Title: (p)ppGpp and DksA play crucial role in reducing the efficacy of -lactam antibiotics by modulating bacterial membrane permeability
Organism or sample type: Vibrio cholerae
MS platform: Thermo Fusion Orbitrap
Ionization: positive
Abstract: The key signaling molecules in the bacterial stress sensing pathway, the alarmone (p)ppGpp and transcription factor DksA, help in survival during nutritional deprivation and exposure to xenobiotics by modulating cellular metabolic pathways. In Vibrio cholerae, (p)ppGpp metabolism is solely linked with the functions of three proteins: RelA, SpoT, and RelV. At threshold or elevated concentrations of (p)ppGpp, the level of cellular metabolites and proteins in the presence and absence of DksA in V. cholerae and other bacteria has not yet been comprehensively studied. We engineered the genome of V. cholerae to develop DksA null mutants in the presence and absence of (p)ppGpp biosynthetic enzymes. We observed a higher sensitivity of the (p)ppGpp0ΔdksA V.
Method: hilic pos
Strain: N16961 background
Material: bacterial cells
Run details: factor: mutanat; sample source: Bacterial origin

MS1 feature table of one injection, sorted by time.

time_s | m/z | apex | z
716 | 306.2639 | 6.2e3 | -
720 | 195.1227 | 8.8e3 | -
720 | 238.1650 | 5.2e3 | -
721 | 137.1074 | 5.8e3 | -
721 | 197.1536 | 5.1e3 | -
723 | 372.7462 | 1.1e4 | -
723 | 324.7114 | 6.2e3 | -
725 | 268.8314 | 9.6e3 | -
725 | 684.2029 | 5.9e3 | -
725 | 520.6293 | 5.1e3 | -
727 | 195.1226 | 6.8e3 | -
729 | 209.1536 | 6.6e3 | -
730 | 406.7435 | 5.4e3 | -
732 | 460.6264 | 6.2e3 | -
734 | 452.7183 | 5.4e3 | -
736 | 175.1329 | 1.2e4 | -
736 | 309.2466 | 7.3e3 | -
737 | 584.6092 | 6.8e3 | -
739 | 195.1228 | 1.1e4 | -
739 | 235.1904 | 5.1e3 | -
741 | 181.0285 | 5.2e4 | -
744 | 287.7799 | 5.4e3 | -
748 | 408.6261 | 5.9e3 | -
748 | 282.8397 | 5.5e3 | -
752 | 178.8734 | 4.1e4 | -
753 | 195.1229 | 1.0e4 | -
755 | 257.2476 | 9.6e3 | -
759 | 588.6511 | 5.4e3 | -
760 | 394.3469 | 5.9e3 | -
762 | 457.2716 | 5.6e3 | -
766 | 167.0485 | 5.2e3 | -
769 | 247.2268 | 2.2e4 | -
769 | 175.1328 | 9.7e3 | -
769 | 610.6330 | 5.3e3 | -
771 | 378.6809 | 6.3e3 | -
773 | 368.8620 | 7.0e3 | -
773 | 280.2759 | 6.2e3 | -
773 | 153.0910 | 5.1e3 | -
775 | 312.7615 | 5.3e3 | -
780 | 277.2653 | 2.5e4 | -
780 | 323.2986 | 7.4e3 | -
783 | 195.1228 | 1.1e4 | -
783 | 538.1627 | 5.2e3 | -
787 | 570.6797 | 5.5e3 | -
787 | 416.2150 | 5.3e3 | -
789 | 86.0602 | 6.6e3 | -
789 | 268.1040 | 5.2e3 | -
791 | 175.1329 | 1.1e4 | -
791 | 167.0485 | 5.4e3 | -
794 | 276.2534 | 8.0e3 | -
794 | 294.7899 | 6.4e3 | -
796 | 104.0788 | 5.2e3 | -
800 | 203.0811 | 2.4e4 | -
800 | 203.0855 | 1.5e4 | -
800 | 572.6772 | 6.0e3 | -
800 | 434.7466 | 5.7e3 | -
800 | 560.6298 | 5.6e3 | -
801 | 94.9297 | 5.4e4 | -
803 | 536.6034 | 5.3e3 | -
807 | 290.2771 | 7.5e3 | -
809 | 146.1652 | 1.4e4 | -
809 | 269.2112 | 7.9e3 | -
809 | 252.8627 | 5.2e3 | -
810 | 196.9524 | 1.4e4 | -
810 | 175.1329 | 1.1e4 | -
810 | 276.8316 | 9.9e3 | -
810 | 195.1227 | 9.1e3 | -
814 | 199.2057 | 1.2e4 | -
816 | 200.1281 | 6.5e3 | -
817 | 334.8646 | 5.9e3 | -
823 | 183.1016 | 5.5e3 | -
825 | 332.1623 | 5.8e3 | -
825 | 294.2914 | 5.4e3 | -
826 | 181.0285 | 5.3e4 | 1
826 | 158.0125 | 5.0e4 | -
826 | 195.1227 | 8.4e3 | -
828 | 276.2534 | 9.2e3 | -
828 | 270.8849 | 6.3e3 | -
830 | 351.3300 | 5.2e3 | -
830 | 200.1838 | 5.1e3 | -
832 | 89.0598 | 1.1e4 | -
833 | 315.2121 | 5.4e3 | -
840 | 114.0663 | 6.5e3 | -
842 | 94.9297 | 5.5e4 | -
842 | 83.0857 | 6.5e3 | -
842 | 174.1125 | 6.3e3 | -
842 | 219.1743 | 5.7e3 | -
842 | 331.0450 | 5.3e3 | -
842 | 188.1281 | 5.2e3 | -
844 | 538.1626 | 7.4e3 | -
848 | 172.8514 | 6.7e3 | -
848 | 562.6273 | 5.9e3 | -
848 | 374.7438 | 5.0e3 | -
849 | 316.7856 | 5.3e3 | -
851 | 264.2534 | 1.6e4 | -
851 | 558.5855 | 5.3e3 | -
858 | 263.2495 | 1.0e4 | -
858 | 109.1013 | 5.2e3 | -
860 | 195.1226 | 9.5e3 | -
865 | 276.2533 | 9.2e3 | -
869 | 510.6767 | 5.4e3 | -
874 | 175.1329 | 1.2e4 | -
874 | 380.7070 | 5.5e3 | -
876 | 266.8392 | 6.1e3 | -
876 | 268.1041 | 5.8e3 | -
878 | 136.1050 | 1.2e4 | -
879 | 195.1228 | 1.1e4 | -
881 | 85.1013 | 2.6e4 | -
883 | 252.8628 | 5.3e3 | -
885 | 282.8397 | 5.5e3 | -
887 | 239.1490 | 5.0e3 | -
888 | 284.8054 | 5.1e3 | -
892 | 195.1228 | 9.6e3 | -
894 | 484.0759 | 5.4e3 | -
895 | 94.9297 | 5.3e4 | -
897 | 253.1799 | 5.3e3 | -
899 | 204.2264 | 6.7e3 | -
906 | 124.0244 | 6.9e3 | -
908 | 195.1228 | 8.9e3 | -
908 | 269.2476 | 6.8e3 | -
910 | 252.9189 | 6.0e3 | -
911 | 472.5766 | 5.1e3 | -
913 | 174.1601 | 7.2e3 | -
913 | 570.6797 | 6.4e3 | -
917 | 175.1329 | 1.1e4 | -
918 | 572.6771 | 6.0e3 | -
920 | 114.0663 | 5.6e3 | -
920 | 86.0966 | 5.5e3 | -
924 | 246.7896 | 5.9e3 | -
924 | 310.8203 | 5.5e3 | -
926 | 289.2738 | 3.1e4 | -
929 | 129.1023 | 5.4e3 | -
933 | 183.0615 | 1.0e4 | -
934 | 278.9518 | 1.3e4 | -
938 | 195.1228 | 1.0e4 | -
938 | 297.2401 | 5.8e3 | -
938 | 137.1074 | 5.3e3 | -
941 | 221.1536 | 7.9e3 | -
943 | 141.0659 | 5.3e3 | -
947 | 118.0945 | 7.9e3 | -
949 | 125.0710 | 8.1e3 | -
949 | 180.9784 | 7.0e3 | -
949 | 358.9801 | 5.3e3 | -
950 | 450.7206 | 5.2e3 | -
952 | 195.1227 | 1.1e4 | -
952 | 211.1693 | 5.5e3 | -
954 | 122.0813 | 6.8e4 | -
954 | 101.0962 | 7.0e3 | -
954 | 468.5818 | 5.8e3 | -
956 | 201.0264 | 6.6e3 | -
957 | 98.0714 | 5.6e3 | -
959 | 195.1226 | 1.0e4 | -
963 | 200.0230 | 7.5e4 | -
963 | 184.0455 | 2.2e4 | -
963 | 107.0704 | 2.0e4 | -
963 | 388.7201 | 6.8e3 | -
963 | 127.0867 | 5.6e3 | -
966 | 141.0053 | 6.4e3 | -
968 | 132.0656 | 8.6e3 | -
968 | 326.8515 | 5.9e3 | -
968 | 167.0485 | 5.1e3 | -
973 | 142.0350 | 1.4e4 | -
973 | 334.8646 | 5.5e3 | -
975 | 79.0214 | 3.0e4 | -
977 | 306.2640 | 6.0e3 | -
979 | 195.1228 | 7.7e3 | -
979 | 229.1435 | 5.1e3 | -
980 | 94.9297 | 5.5e4 | -
980 | 153.0910 | 6.2e3 | -
980 | 288.7819 | 5.3e3 | -
982 | 199.0390 | 1.5e4 | -
982 | 388.3423 | 6.2e3 | -
984 | 332.8111 | 5.7e3 | -
986 | 420.3191 | 3.4e4 | -
986 | 271.2268 | 1.3e4 | -
986 | 368.8621 | 7.1e3 | -
988 | 158.0125 | 5.4e4 | -
989 | 195.1228 | 1.0e4 | -
989 | 469.2772 | 7.8e3 | -
989 | 181.1223 | 5.8e3 | -
989 | 168.1231 | 5.2e3 | -
989 | 186.0430 | 5.1e3 | -
993 | 368.7224 | 6.0e3 | -
995 | 276.2533 | 8.4e3 | -
995 | 137.1074 | 5.0e3 | -
998 | 466.1491 | 7.2e3 | -
1002 | 217.1071 | 2.0e4 | -
1002 | 204.2264 | 5.5e3 | -
1011 | 218.9433 | 5.1e3 | -
1012 | 234.1336 | 9.0e3 | -
1012 | 588.6512 | 5.4e3 | -
1018 | 195.1225 | 9.8e3 | -
1018 | 282.2793 | 8.2e3 | -
1018 | 484.6529 | 5.6e3 | -
1021 | 108.0809 | 5.0e3 | -
1025 | 294.9294 | 2.4e4 | -
1027 | 98.9755 | 1.6e4 | -
1027 | 116.9860 | 6.4e3 | -
1027 | 280.2759 | 6.3e3 | -
1027 | 125.0427 | 6.1e3 | -
1028 | 239.2006 | 5.4e3 | -
1028 | 235.1693 | 5.2e3 | -
1030 | 185.0922 | 5.3e3 | -
1032 | 410.7203 | 5.3e3 | -
1034 | 284.8054 | 5.6e3 | -
1039 | 174.1125 | 5.0e3 | -
1041 | 180.1594 | 1.1e4 | -
1041 | 298.2207 | 6.0e3 | -
1043 | 86.0602 | 7.9e3 | -
1043 | 485.0734 | 5.9e3 | -
1043 | 328.7357 | 5.3e3 | -
1046 | 123.0554 | 3.3e4 | -
1046 | 241.2163 | 9.9e3 | -
1046 | 256.2635 | 8.5e3 | -
1046 | 468.5818 | 6.4e3 | -
1046 | 611.1849 | 5.1e3 | -
1048 | 144.1020 | 5.3e3 | -
1048 | 408.7229 | 5.3e3 | -
1050 | 195.1228 | 1.0e4 | -
1050 | 546.6534 | 5.1e3 | -
1051 | 111.0805 | 7.9e3 | -
1051 | 102.0551 | 6.7e3 | -
1053 | 155.1067 | 8.2e3 | -
1055 | 94.9297 | 5.6e4 | -
1055 | 175.1329 | 1.2e4 | -
1055 | 115.0867 | 8.1e3 | -
1055 | 466.1490 | 6.9e3 | -
1055 | 157.0860 | 5.4e3 | -
1057 | 185.1536 | 9.5e3 | -
1057 | 141.0911 | 7.7e3 | -
1057 | 183.1380 | 6.5e3 | -
1057 | 195.0877 | 5.5e3 | -
1057 | 297.1689 | 5.4e3 | -
1058 | 124.0394 | 5.3e4 | -
1058 | 127.0754 | 6.6e3 | -
1058 | 126.0550 | 6.4e3 | -
1060 | 255.2319 | 1.3e4 | -
1060 | 195.1225 | 9.1e3 | -
1060 | 263.2493 | 8.6e3 | -
1060 | 169.1223 | 8.4e3 | -
1060 | 217.0496 | 5.2e3 | -
1060 | 138.0550 | 5.1e3 | -
1062 | 446.1194 | 3.2e4 | -
1062 | 209.1537 | 7.1e3 | -
1064 | 152.1282 | 1.5e4 | -
1064 | 408.7229 | 5.3e3 | -
1066 | 118.0686 | 7.5e3 | -
1066 | 177.0547 | 5.4e3 | -
1067 | 81.0700 | 1.2e4 | -
1067 | 75.0554 | 8.7e3 | -
1067 | 226.1591 | 7.9e3 | -
1067 | 138.9195 | 7.7e3 | -
1067 | 251.2007 | 5.5e3 | -
1069 | 256.1908 | 6.1e3 | -
1069 | 164.0917 | 5.6e3 | -
1069 | 97.1013 | 5.2e3 | -
1071 | 323.2987 | 6.3e3 | -
1073 | 177.0071 | 1.5e4 | -
1073 | 200.1726 | 1.1e4 | -
1073 | 123.0846 | 5.5e3 | -
1073 | 169.0374 | 5.4e3 | -
1073 | 115.0885 | 5.2e3 | -
1076 | 195.1228 | 1.1e4 | -
1078 | 305.2516 | 2.0e4 | -
1078 | 71.0857 | 1.7e4 | -
1078 | 219.1744 | 7.1e3 | -
1078 | 485.0734 | 5.7e3 | -
1078 | 137.1073 | 5.1e3 | -
1080 | 288.2250 | 1.5e4 | -
1080 | 183.1016 | 7.5e3 | -
1082 | 276.2534 | 8.9e3 | -
1082 | 125.0962 | 8.9e3 | -
1082 | 457.2717 | 6.6e3 | -
1082 | 202.0560 | 6.2e3 | -
1083 | 141.1638 | 1.9e4 | -
1085 | 217.2162 | 7.6e3 | -
1087 | 371.1013 | 1.6e4 | -
1087 | 155.1431 | 7.2e3 | -
1087 | 109.1013 | 6.7e3 | -
1090 | 199.1693 | 6.8e4 | -
1090 | 133.0860 | 1.2e4 | -
1090 | 170.1176 | 5.3e3 | -
1092 | 466.1397 | 2.3e4 | 1
1092 | 218.0336 | 1.6e4 | -
1092 | 306.2640 | 5.6e3 | -
1092 | 129.0911 | 5.4e3 | -
1092 | 122.0601 | 5.1e3 | -
1092 | 410.7204 | 5.0e3 | -
1094 | 287.2217 | 6.5e4 | -
1094 | 170.0964 | 1.3e4 | -
1094 | 215.1642 | 9.5e3 | -
1094 | 207.1744 | 9.4e3 | -
1094 | 270.8849 | 5.8e3 | -
1096 | 124.0394 | 5.5e4 | -
1096 | 143.1067 | 1.2e4 | -
1099 | 465.1425 | 6.1e4 | -
1099 | 447.1166 | 2.3e4 | 1
1099 | 284.8054 | 6.5e3 | -
1101 | 213.1849 | 9.1e3 | -
1101 | 195.1226 | 8.9e3 | -
1101 | 421.3222 | 7.8e3 | -
1101 | 348.3110 | 6.2e3 | -
1101 | 127.0754 | 5.9e3 | -
1103 | 73.0649 | 9.3e3 | -
1103 | 114.0663 | 6.9e3 | -
1103 | 141.0659 | 5.9e3 | -
1105 | 139.0754 | 1.2e4 | -
1105 | 227.2006 | 8.7e3 | -
1105 | 197.1536 | 8.3e3 | -
1105 | 211.1693 | 6.1e3 | -
1105 | 283.2632 | 5.9e3 | -
1105 | 345.0871 | 5.8e3 | -
1105 | 243.2319 | 5.5e3 | -
1107 | 234.2428 | 1.6e4 | -
1107 | 158.9965 | 1.2e4 | -
1108 | 111.1169 | 2.1e4 | -
1108 | 151.1118 | 7.3e3 | -
1108 | 112.0758 | 6.8e3 | -
1108 | 221.1384 | 5.9e3 | -
1108 | 95.0856 | 5.3e3 | -
1108 | 236.1129 | 5.2e3 | -
1110 | 176.0231 | 1.3e4 | -
1112 | 109.0761 | 1.6e4 | -
1112 | 484.0763 | 5.5e3 | -
1112 | 174.1125 | 5.1e3 | -
1112 | 310.8203 | 5.0e3 | -
1114 | 153.1274 | 2.2e4 | -
1114 | 219.0176 | 1.4e4 | -
1114 | 173.1173 | 6.2e3 | -
1114 | 253.1799 | 5.5e3 | -
1115 | 137.1326 | 3.4e4 | -
1115 | 376.7880 | 5.1e3 | -
1117 | 280.2759 | 5.5e3 | -
1119 | 140.1152 | 1.5e4 | -
1119 | 160.0455 | 5.3e3 | -
1121 | 116.0707 | 1.3e4 | -
1121 | 146.0812 | 1.1e4 | -
1121 | 104.0707 | 1.1e4 | -
1123 | 195.1228 | 1.1e4 | -
1123 | 331.2845 | 6.7e3 | -
1123 | 297.2400 | 6.6e3 | -
1123 | 386.6939 | 5.6e3 | -
1123 | 217.0496 | 5.5e3 | -
1123 | 202.1073 | 5.1e3 | -
1123 | 176.0927 | 5.1e3 | -
1124 | 203.0855 | 1.1e4 | -
1124 | 429.0889 | 8.8e3 | -
1124 | 204.2264 | 5.7e3 | -
1124 | 87.0442 | 5.7e3 | -
1124 | 213.1486 | 5.3e3 | -
1126 | 266.8392 | 5.1e3 | -
1128 | 167.1067 | 7.1e3 | -
1128 | 144.0656 | 6.2e3 | -
1128 | 187.0965 | 5.0e3 | -
1130 | 79.0214 | 4.0e4 | -
1130 | 159.1128 | 1.1e4 | -
1131 | 123.0554 | 3.3e4 | -
1131 | 195.1227 | 1.1e4 | -
1131 | 263.2492 | 9.7e3 | -
1131 | 84.0445 | 6.9e3 | -
1135 | 134.0812 | 6.9e3 | -
1135 | 294.2915 | 5.1e3 | -
1137 | 171.1380 | 1.6e4 | -
1137 | 164.1363 | 9.6e3 | -
1137 | 99.1169 | 8.9e3 | -
1138 | 195.1227 | 1.2e4 | -
1138 | 185.1172 | 7.0e3 | -
1140 | 116.0166 | 1.3e4 | -
1140 | 127.1118 | 7.3e3 | -
1140 | 306.2429 | 5.6e3 | -
1144 | 152.8883 | 6.6e3 | -
1144 | 274.8266 | 5.4e3 | -
1144 | 332.8110 | 5.2e3 | -
1144 | 237.1850 | 5.2e3 | -
1144 | 114.0550 | 5.1e3 | -
1146 | 483.0760 | 1.6e4 | -
1146 | 263.2493 | 7.7e3 | -
1149 | 113.0710 | 6.8e3 | -
1149 | 138.0550 | 5.6e3 | -
1149 | 388.7203 | 5.2e3 | -
1151 | 297.2173 | 2.4e4 | -
1151 | 203.0811 | 8.8e3 | -
1151 | 127.0867 | 5.2e3 | -
1153 | 113.0598 | 5.8e3 | -
1153 | 484.6529 | 5.1e3 | -
1154 | 139.0503 | 9.9e3 | -
1154 | 297.2398 | 6.6e3 | -
1156 | 166.0863 | 1.4e4 | -
1156 | 136.0758 | 8.2e3 | -
1156 | 298.2207 | 5.3e3 | -
1158 | 272.2220 | 9.1e3 | -
1158 | 320.8401 | 5.4e3 | -
1160 | 131.0816 | 1.6e4 | -
1160 | 414.6183 | 5.6e3 | -
1160 | 253.2163 | 5.6e3 | -
1160 | 334.7903 | 5.3e3 | -
1162 | 194.1176 | 4.0e4 | -
1162 | 295.2268 | 7.5e3 | -
1163 | 299.2581 | 1.6e4 | -
1163 | 375.0794 | 1.3e4 | -
